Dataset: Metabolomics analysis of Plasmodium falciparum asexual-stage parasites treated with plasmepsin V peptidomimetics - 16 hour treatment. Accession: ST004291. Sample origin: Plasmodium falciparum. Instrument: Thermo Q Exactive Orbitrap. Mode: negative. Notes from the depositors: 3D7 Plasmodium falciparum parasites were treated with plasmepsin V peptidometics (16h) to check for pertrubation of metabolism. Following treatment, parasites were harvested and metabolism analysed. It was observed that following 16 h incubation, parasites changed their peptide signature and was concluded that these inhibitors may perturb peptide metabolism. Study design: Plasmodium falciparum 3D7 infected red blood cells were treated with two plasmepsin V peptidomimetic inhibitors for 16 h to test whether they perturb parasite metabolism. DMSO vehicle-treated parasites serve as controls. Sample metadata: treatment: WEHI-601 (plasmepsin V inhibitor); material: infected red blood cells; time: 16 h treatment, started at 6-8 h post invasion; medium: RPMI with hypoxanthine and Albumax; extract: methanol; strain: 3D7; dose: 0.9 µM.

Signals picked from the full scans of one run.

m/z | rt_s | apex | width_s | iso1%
228.970 | 555 | 1.0e5 | 11 | -
188.916 | 555 | 9.6e4 | 20 | -
188.905 | 555 | 8.4e4 | 7 | -
122.950 | 555 | 8.0e4 | 6 | -
181.051 | 555 | 5.9e4 | 10 | -
206.983 | 555 | 5.6e4 | 10 | -
116.929 | 556 | 1.8e5 | 127 | -
873.382 | 556 | 1.3e5 | 11 | -
746.755 | 556 | 7.5e4 | 14 | -
122.981 | 556 | 7.5e4 | 11 | -
860.049 | 557 | 1.3e5 | 15 | -
188.911 | 557 | 1.1e5 | 18 | -
610.825 | 557 | 9.9e4 | 11 | -
173.093 | 557 | 7.0e4 | 12 | -
371.219 | 557 | 6.8e4 | 16 | -
219.045 | 558 | 8.2e4 | 11 | -
739.762 | 558 | 8.1e4 | 10 | -
866.719 | 559 | 9.5e4 | 5 | -
842.766 | 559 | 5.9e4 | 5 | -
845.230 | 560 | 6.9e4 | 22 | -
535.312 | 561 | 8.4e4 | 12 | -
91.639 | 561 | 6.7e4 | 10 | -
289.141 | 562 | 1.6e5 | 16 | -
557.843 | 562 | 5.7e4 | 17 | -
1049.987 | 563 | 6.9e4 | 7 | -
928.719 | 563 | 5.7e4 | 20 | -
580.315 | 564 | 9.5e4 | 6 | -
100.993 | 564 | 8.7e4 | 10 | -
160.062 | 564 | 7.1e4 | 9 | -
144.987 | 564 | 5.5e4 | 7 | -
944.025 | 565 | 7.6e4 | 5 | -
341.183 | 565 | 6.3e4 | 10 | -
705.798 | 565 | 6.0e4 | 8 | -
100.998 | 566 | 7.1e4 | 3 | -
267.066 | 566 | 5.7e4 | 12 | -
683.775 | 566 | 5.6e4 | 9 | -
122.958 | 567 | 9.5e4 | 38 | -
100.979 | 567 | 8.0e4 | 6 | -
610.825 | 567 | 6.8e4 | 10 | -
641.174 | 567 | 5.5e4 | 22 | -
1003.672 | 568 | 1.1e5 | 21 | -
663.808 | 568 | 8.7e4 | 8 | -
228.908 | 569 | 9.4e4 | 11 | -
919.701 | 569 | 5.8e4 | 9 | -
1120.631 | 569 | 8.8e4 | 7 | -
747.790 | 569 | 7.9e4 | 22 | -
707.772 | 570 | 9.6e4 | 5 | -
101.989 | 571 | 1.4e5 | 32 | -
931.695 | 571 | 8.3e4 | 8 | -
122.977 | 571 | 7.8e4 | 6 | -
569.166 | 571 | 6.5e4 | 12 | -
91.639 | 571 | 6.0e4 | 8 | -
256.122 | 572 | 5.8e4 | 7 | -
188.969 | 573 | 1.4e5 | 8 | -
122.984 | 573 | 1.2e5 | 5 | -
312.011 | 573 | 1.1e5 | 40 | -
100.998 | 573 | 1.1e5 | 4 | -
100.979 | 573 | 8.3e4 | 12 | -
217.083 | 574 | 9.1e4 | 13 | -
1056.655 | 574 | 6.3e4 | 9 | -
377.136 | 576 | 2.9e5 | 14 | 19
167.058 | 576 | 8.7e4 | 7 | -
91.639 | 576 | 5.6e4 | 10 | -
652.788 | 577 | 1.4e5 | 16 | -
188.973 | 577 | 7.2e4 | 9 | -
758.760 | 577 | 6.6e4 | 12 | -
759.311 | 577 | 6.2e4 | 9 | -
237.137 | 577 | 5.9e4 | 9 | -
228.977 | 577 | 5.6e4 | 9 | -
219.044 | 578 | 9.0e4 | 15 | -
251.071 | 578 | 8.1e4 | 7 | -
1116.641 | 578 | 7.0e4 | 7 | -
620.362 | 578 | 5.7e4 | 10 | -
435.935 | 579 | 1.1e5 | 13 | -
147.045 | 579 | 1.0e5 | 18 | -
587.929 | 579 | 8.8e4 | 16 | -
150.056 | 579 | 8.6e4 | 16 | -
376.000 | 579 | 7.2e4 | 12 | -
700.846 | 580 | 1.1e5 | 8 | -
753.831 | 580 | 8.3e4 | 6 | -
89.015 | 580 | 6.3e4 | 5 | -
248.054 | 581 | 3.0e5 | 15 | -
481.965 | 581 | 1.1e5 | 10 | -
129.017 | 581 | 9.5e4 | 10 | -
806.812 | 581 | 7.3e4 | 12 | -
812.295 | 581 | 6.2e4 | 9 | -
415.184 | 582 | 3.3e5 | 17 | 23
310.029 | 582 | 1.2e5 | 10 | -
415.993 | 582 | 1.0e5 | 14 | -
535.290 | 582 | 7.5e4 | 16 | -
521.957 | 583 | 8.8e4 | 14 | -
288.047 | 583 | 7.5e4 | 5 | -
146.046 | 583 | 5.5e4 | 16 | -
613.156 | 583 | 5.5e4 | 24 | -
351.133 | 585 | 6.2e4 | 4 | -
654.156 | 585 | 5.8e4 | 8 | -
488.917 | 586 | 2.0e5 | 21 | -
596.834 | 587 | 7.7e4 | 6 | -
426.896 | 587 | 7.5e4 | 9 | -
103.999 | 587 | 5.8e4 | 12 | -
